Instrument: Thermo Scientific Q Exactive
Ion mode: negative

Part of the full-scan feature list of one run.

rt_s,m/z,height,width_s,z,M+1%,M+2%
584,98.974,1.4e5,44,-,-,-
584,314.905,1.4e5,29,-,-,-
584,198.918,7.9e4,38,-,-,-
584,336.887,7.6e4,34,-,-,-
584,217.016,7.2e4,25,-,-,-
584,412.882,5.4e4,21,-,-,-
584,280.910,2.9e4,35,-,-,-
584,456.846,2.9e4,20,-,-,-
585,216.928,3.2e5,36,-,-,-
585,159.965,2.1e5,50,-,-,-
585,259.022,9.3e4,9,-,-,-
585,97.974,2.7e4,36,-,-,-
586,174.947,3.1e5,60,-,-,-
586,178.884,2.8e4,24,-,-,-
586,292.924,9.3e4,22,-,-,-
587,97.000,2.3e5,8,-,-,-
587,141.070,1.8e5,5,-,-,-
587,80.963,5.3e4,32,-,-,-
589,506.992,2.2e5,15,1,29,-
589,140.963,1.4e5,7,-,-,-
589,603.966,5.8e4,13,-,-,-
589,434.864,5.0e4,23,-,-,-
589,197.895,4.1e4,22,-,-,-
590,78.936,7.9e4,17,-,-,-
590,254.913,7.3e4,24,-,-,-
590,156.999,7.0e4,6,-,-,-
591,252.491,8.7e4,18,2,18,-
591,273.002,7.2e4,9,-,-,-
591,527.970,1.1e5,17,-,-,-
591,78.982,6.7e4,6,-,-,-
591,191.105,6.1e4,11,-,-,-
591,254.959,4.4e4,47,-,-,-
591,293.486,4.1e4,15,-,-,-
591,587.979,2.8e4,12,-,-,-
592,141.071,1.8e5,4,-,-,-
592,78.937,6.4e4,28,-,-,-
592,263.475,5.8e4,16,-,-,-
593,625.947,4.8e4,17,-,-,-
593,96.939,2.0e5,8,-,-,-
593,140.963,1.8e5,5,-,-,-
593,190.935,5.9e4,12,-,-,-
594,97.000,2.0e5,7,-,-,-
594,402.011,3.8e4,14,-,-,-
595,238.910,2.8e4,47,-,-,-
599,298.932,6.7e4,42,-,-,-
600,140.964,1.7e5,6,-,-,-
600,83.001,4.1e4,18,-,-,-
602,97.000,1.7e5,8,-,-,-
602,121.072,2.8e4,33,-,-,-
602,164.021,8.5e4,40,-,-,-
604,78.982,4.5e4,7,-,-,-
604,83.049,4.7e4,47,-,-,-
605,140.963,1.6e5,6,-,-,-
605,136.863,2.8e4,7,-,-,-
605,96.939,1.6e5,7,-,-,-
607,140.963,1.9e5,4,-,-,-
608,96.939,1.5e5,4,-,-,-
610,179.038,2.3e5,30,-,-,-
610,190.936,4.7e4,5,-,-,-
610,399.994,3.5e4,26,-,-,-
610,191.106,3.5e4,6,-,-,-
610,138.971,3.2e4,81,-,-,-
610,156.999,8.0e4,18,-,-,-
611,380.544,5.0e4,10,-,-,-
611,96.960,2.5e5,8,-,-,-
611,242.200,4.0e4,16,-,-,-
612,141.070,1.9e5,29,-,-,-
612,259.022,3.3e4,10,-,-,-
614,378.013,4.3e4,19,-,-,-
614,280.036,3.2e5,21,1,7,-
615,402.995,7.6e4,19,-,-,-
617,122.985,1.4e5,28,-,-,-
617,241.960,3.9e4,15,-,-,-
618,425.146,2.8e4,18,-,-,-
618,482.961,1.8e5,21,1,9,-
618,324.083,5.6e4,27,-,-,-
618,362.039,4.9e4,23,-,-,-
618,168.113,3.0e4,21,-,-,-
619,132.086,4.7e4,32,-,-,-
619,312.172,3.0e4,59,-,-,-
622,173.104,3.3e5,35,1,8,-
624,140.963,1.9e5,4,-,-,-
624,83.001,4.3e4,58,-,-,-
624,241.959,3.5e4,28,-,-,-
624,154.940,2.7e4,59,-,-,-
624,120.987,2.8e4,71,-,-,-
625,141.071,1.7e5,9,-,-,-
626,97.000,1.0e5,12,-,-,-
626,78.982,3.6e4,15,-,-,-
627,83.050,3.1e4,14,-,-,-
628,140.963,1.9e5,7,-,-,-
628,96.939,1.1e5,5,-,-,-
628,180.924,5.5e4,166,-,-,-
630,78.982,3.2e4,6,-,-,-
632,96.939,7.9e4,9,-,-,-
632,156.999,7.8e4,13,-,-,-
634,97.000,8.9e4,14,-,-,-
635,334.026,8.4e4,11,2,25,-
635,667.064,2.3e5,10,1,22,45
635,742.068,1.9e5,10,-,-,-
635,141.071,1.7e5,3,-,-,-
635,613.139,6.2e4,12,-,-,-
635,105.955,4.8e4,7,-,-,-
636,179.038,2.1e5,9,-,-,-
636,333.029,1.8e5,10,2,20,-
636,132.868,1.7e5,124,-,-,-
636,134.866,7.1e4,57,-,-,-
637,612.148,1.5e5,13,-,-,-
637,134.865,1.1e5,130,-,-,-
637,148.906,7.6e4,120,-,-,-
637,633.127,6.0e4,14,-,-,-
637,306.067,4.2e4,10,-,-,-
638,136.863,5.1e4,45,-,-,-
638,743.072,4.5e4,7,-,-,-
640,140.964,6.2e4,4,-,-,-
641,156.999,7.4e4,4,-,-,-
643,140.963,1.9e5,17,-,-,-
648,423.030,6.9e4,23,-,-,-
648,156.999,7.7e4,7,-,-,-
648,105.955,3.6e4,11,-,-,-
650,96.939,7.1e4,16,-,-,-
650,156.998,7.1e4,3,-,-,-
655,156.999,8.3e4,10,-,-,-
659,83.001,3.7e4,8,-,-,-
660,105.955,3.8e4,8,-,-,-
661,141.070,1.9e5,33,-,-,-
661,121.072,2.8e4,35,-,-,-
663,96.939,6.1e4,4,-,-,-
663,140.963,1.9e5,4,-,-,-
665,115.004,4.3e4,12,-,-,-
665,136.863,2.9e4,10,-,-,-
666,83.049,4.3e4,14,-,-,-
667,141.071,1.8e5,12,-,-,-
667,97.000,5.9e4,14,-,-,-
667,121.073,2.9e4,32,-,-,-
667,155.063,2.7e4,55,-,-,-
667,535.084,6.4e4,14,-,-,-
667,105.955,3.8e4,11,-,-,-
669,140.962,7.5e4,3,-,-,-
673,136.863,2.8e4,4,-,-,-
675,156.999,8.0e4,15,-,-,-
675,105.955,3.6e4,3,-,-,-
675,136.863,2.7e4,3,-,-,-
677,140.963,1.8e5,9,-,-,-
677,96.939,5.2e4,9,-,-,-
677,154.940,2.8e4,19,-,-,-
677,120.987,2.7e4,19,-,-,-
678,115.004,4.3e4,6,-,-,-
678,105.955,3.5e4,6,-,-,-
678,141.071,1.8e5,8,-,-,-
678,97.000,5.1e4,8,-,-,-
682,140.963,1.7e5,4,-,-,-
682,83.001,4.2e4,19,-,-,-
682,156.999,7.2e4,4,-,-,-
683,83.049,4.3e4,5,-,-,-
684,115.004,4.2e4,18,-,-,-
684,265.057,3.1e4,26,-,-,-
685,136.863,3.6e4,9,-,-,-
685,217.108,3.1e4,20,-,-,-
686,227.101,8.2e4,41,-,-,-
687,96.939,4.7e4,6,-,-,-
687,83.001,4.0e4,5,-,-,-
689,141.071,1.7e5,7,-,-,-
689,97.000,4.7e4,7,-,-,-
689,181.947,3.2e4,175,-,-,-
690,96.939,4.7e4,19,-,-,-
690,120.987,2.9e4,20,-,-,-
691,141.070,1.4e5,3,-,-,-
692,97.001,3.6e4,17,-,-,-
692,83.050,3.2e4,13,-,-,-
693,136.863,3.2e4,9,-,-,-
695,140.963,1.7e5,6,-,-,-
695,83.001,4.2e4,19,-,-,-
696,154.940,2.8e4,71,-,-,-
698,105.955,3.9e4,16,-,-,-
699,140.964,1.6e5,4,-,-,-
700,98.974,3.0e4,11,-,-,-
704,136.863,3.4e4,22,-,-,-
706,140.964,1.5e5,12,-,-,-
706,141.071,1.4e5,4,-,-,-
708,105.955,3.5e4,6,-,-,-
708,98.974,2.7e4,8,-,-,-
709,156.999,7.6e4,10,-,-,-
711,105.955,3.3e4,3,-,-,-
712,141.071,1.6e5,3,-,-,-
712,123.989,2.9e4,144,-,-,-
713,96.939,4.0e4,28,-,-,-
715,105.955,3.0e4,3,-,-,-
715,141.071,1.7e5,7,-,-,-
715,83.049,4.2e4,25,-,-,-
715,121.072,2.8e4,32,-,-,-
717,217.108,3.2e4,22,-,-,-
719,105.955,3.6e4,7,-,-,-
720,156.999,7.7e4,7,-,-,-
720,141.071,1.8e5,18,-,-,-
722,120.987,3.0e4,44,-,-,-
723,217.108,2.9e4,15,-,-,-
725,141.071,1.1e5,3,-,-,-
727,181.009,7.5e4,131,-,-,-
728,105.955,3.8e4,11,-,-,-
728,156.999,8.1e4,5,-,-,-
728,136.863,2.7e4,9,-,-,-
732,141.071,1.3e5,3,-,-,-
732,115.004,3.8e4,6,-,-,-
733,140.963,1.7e5,5,-,-,-
735,105.955,3.8e4,11,-,-,-
735,217.108,2.7e4,5,-,-,-
736,162.960,3.0e4,96,-,-,-
737,83.001,4.3e4,21,-,-,-
738,140.964,1.6e5,6,-,-,-
740,204.971,6.7e4,118,-,-,-
740,83.049,4.4e4,24,-,-,-
742,156.999,8.4e4,13,-,-,-
742,105.955,3.7e4,4,-,-,-
744,156.998,8.2e4,3,-,-,-
745,140.963,1.6e5,3,-,-,-
746,97.001,3.7e4,6,-,-,-
747,156.998,7.9e4,3,-,-,-
748,83.001,4.6e4,11,-,-,-
749,140.963,2.0e5,6,-,-,-
749,217.108,3.4e4,11,-,-,-
749,115.004,5.2e4,21,-,-,-
750,105.955,4.1e4,7,-,-,-
750,141.071,1.7e5,7,-,-,-
752,140.963,1.4e5,6,-,-,-
754,141.071,2.0e5,10,1,5,-
755,121.072,3.1e4,36,-,-,-
758,105.955,4.4e4,9,-,-,-
758,141.071,1.9e5,6,-,-,-
758,97.001,3.7e4,3,-,-,-
759,143.991,7.6e4,123,-,-,-
759,83.050,3.0e4,4,-,-,-
760,140.963,2.0e5,9,-,-,-
760,120.987,3.0e4,24,-,-,-
761,282.958,9.0e4,140,-,-,-
762,98.025,2.2e5,4,-,-,-
762,141.070,2.0e5,6,-,-,-
762,124.052,1.4e5,2,-,-,-
762,158.082,9.7e4,2,-,-,-
762,269.212,9.0e4,3,-,-,-
762,144.067,8.7e4,2,-,-,-
762,130.051,8.6e4,2,-,-,-
762,213.150,7.5e4,7,-,-,-
762,297.244,6.8e4,4,-,-,-
762,271.228,6.6e4,2,-,-,-
762,172.098,6.1e4,2,-,-,-
762,136.863,4.8e4,17,-,-,-
762,173.118,4.4e4,4,-,-,-
762,305.023,4.2e4,12,-,-,-
762,118.051,3.9e4,8,-,-,-
762,299.006,3.9e4,36,-,-,-
762,255.197,3.9e4,3,-,-,-
762,186.114,3.8e4,4,-,-,-
762,116.973,3.8e4,18,-,-,-
762,364.961,3.5e4,41,-,-,-
762,127.015,3.2e4,4,-,-,-
762,187.134,2.9e4,13,-,-,-
762,165.067,2.7e4,16,-,-,-
763,148.906,5.4e4,89,-,-,-
765,217.108,2.8e4,10,-,-,-
766,105.955,3.9e4,5,-,-,-
766,136.863,3.6e4,3,-,-,-
767,246.981,7.0e4,121,-,-,-
768,105.955,3.9e4,11,-,-,-
768,96.939,3.9e4,6,-,-,-
768,83.001,3.5e4,6,-,-,-
768,132.982,3.3e4,50,-,-,-
768,141.071,1.9e5,13,-,-,-
770,202.029,3.1e4,36,-,-,-
770,191.056,6.9e4,34,-,-,-
772,143.916,1.4e5,67,-,-,-
772,140.963,1.8e5,12,-,-,-
772,96.939,5.2e4,26,-,-,-
773,115.004,8.0e4,22,-,-,-
773,99.926,1.9e5,68,-,-,-
773,177.040,5.2e4,30,-,-,-
774,98.972,4.5e4,9,-,-,-
774,189.040,4.2e4,14,-,-,-
775,203.056,4.4e4,32,-,-,-
776,97.000,5.9e4,7,-,-,-
776,155.063,3.1e4,6,-,-,-
777,175.025,4.6e4,9,-,-,-
777,163.025,2.8e4,20,-,-,-
777,121.073,2.8e4,7,-,-,-
778,255.197,3.1e4,6,-,-,-
778,158.939,2.5e5,16,-,-,-
778,159.939,5.2e4,16,-,-,-
778,171.911,3.0e4,12,-,-,-
778,192.911,2.9e4,14,-,-,-
779,117.929,9.6e4,15,-,-,-
779,195.906,8.4e4,15,-,-,-
779,136.892,6.2e4,15,-,-,-
779,236.953,4.6e4,15,-,-,-
779,114.934,4.3e4,16,-,-,-
780,134.895,1.8e5,15,-,-,-
780,141.071,1.4e5,9,-,-,-
780,196.976,3.8e4,7,-,-,-
780,98.956,2.8e4,11,-,-,-
780,115.921,4.7e4,14,-,-,-
780,196.895,4.1e4,12,-,-,-
780,105.955,3.2e4,7,-,-,-
780,120.987,2.9e4,27,-,-,-
781,115.004,4.0e4,21,-,-,-
782,111.009,2.1e5,24,-,-,-
782,173.009,2.8e4,19,-,-,-
783,98.974,4.8e4,47,-,-,-
783,140.963,1.5e5,17,-,-,-
783,96.939,7.9e4,16,-,-,-
783,83.001,3.6e4,27,-,-,-
783,154.940,3.6e4,29,-,-,-
783,78.936,2.7e4,27,-,-,-
784,165.041,3.8e4,170,-,-,-
785,156.999,1.1e5,49,-,-,-
785,105.955,2.9e4,8,-,-,-
786,294.993,6.8e4,20,-,-,-
787,198.918,3.7e4,28,-,-,-
787,336.887,3.6e4,27,-,-,-
787,194.946,1.4e5,28,-,-,-
787,216.928,1.2e5,40,-,-,-
787,176.936,6.4e4,29,-,-,-
787,314.905,3.5e4,23,-,-,-
787,121.072,2.8e4,14,-,-,-
788,97.000,8.0e4,9,-,-,-
788,159.965,5.0e4,22,-,-,-
793,83.001,3.2e4,11,-,-,-
793,155.064,3.2e4,4,-,-,-
793,154.941,3.1e4,11,-,-,-
793,105.955,2.9e4,6,-,-,-
793,141.071,1.4e5,3,-,-,-
793,97.000,7.0e4,7,-,-,-
793,96.939,6.8e4,10,-,-,-
795,140.964,1.4e5,8,-,-,-
795,96.939,6.7e4,7,-,-,-
798,140.963,1.3e5,8,-,-,-
799,179.038,2.6e5,191,-,-,-
800,156.998,1.2e5,5,-,-,-
801,140.964,1.3e5,3,-,-,-
803,141.071,1.5e5,20,-,-,-
803,97.000,5.8e4,6,-,-,-
803,83.049,3.8e4,36,-,-,-
805,155.063,3.6e4,24,-,-,-
806,121.072,2.8e4,18,-,-,-
807,171.139,1.1e5,530,-,-,-
807,96.939,5.5e4,14,-,-,-
808,143.108,1.5e5,536,1,11,-
808,140.963,1.5e5,3,-,-,-
809,115.004,3.5e4,11,-,-,-
810,140.963,1.4e5,3,-,-,-
812,97.001,4.5e4,24,-,-,-
812,105.955,2.7e4,4,-,-,-
812,140.964,1.5e5,6,-,-,-
815,115.004,3.2e4,6,-,-,-
818,83.049,3.5e4,16,-,-,-
819,140.963,1.5e5,9,-,-,-
819,96.939,4.8e4,15,-,-,-
821,141.071,1.5e5,8,-,-,-
823,83.001,3.6e4,13,-,-,-
823,154.941,3.6e4,13,-,-,-
826,141.070,1.6e5,44,-,-,-
827,120.017,3.0e4,286,-,-,-
831,140.963,1.1e5,7,-,-,-
834,140.964,1.5e5,15,-,-,-
836,179.038,2.5e5,6,-,-,-
836,115.004,3.5e4,47,-,-,-
838,155.064,3.3e4,8,-,-,-
838,98.974,2.8e4,5,-,-,-
839,141.071,1.4e5,15,-,-,-
841,140.963,1.5e5,11,-,-,-
841,83.001,3.5e4,14,-,-,-
853,120.038,7.9e4,3,1,15,-
853,77.015,2.7e4,2,-,-,-
855,141.071,1.1e5,4,-,-,-
858,83.049,3.8e4,27,-,-,-
859,105.955,3.3e4,38,-,-,-
864,83.049,3.2e4,10,-,-,-
865,96.939,3.3e4,6,-,-,-
865,154.941,3.3e4,8,-,-,-
866,141.071,1.5e5,4,-,-,-
867,156.998,1.2e5,117,-,-,-
869,141.070,1.5e5,8,-,-,-
870,140.963,1.6e5,6,-,-,-
879,140.964,1.5e5,15,-,-,-
879,141.071,1.5e5,7,-,-,-
880,280.957,3.6e4,133,-,-,-
884,176.984,3.5e4,154,-,-,-
888,154.941,3.3e4,16,-,-,-
888,83.001,3.2e4,16,-,-,-
888,96.939,3.2e4,16,-,-,-
892,198.954,5.8e4,184,-,-,-
896,179.038,2.6e5,92,-,-,-
897,204.971,6.4e4,124,-,-,-
898,141.070,1.5e5,10,-,-,-
902,140.964,1.2e5,4,-,-,-
905,95.980,8.0e4,154,-,-,-
911,154.941,3.2e4,8,-,-,-
912,141.070,1.5e5,11,-,-,-
914,97.000,4.3e4,14,-,-,-
914,155.064,3.6e4,14,-,-,-
917,217.108,2.9e4,153,-,-,-
920,116.035,2.6e5,3,-,-,-
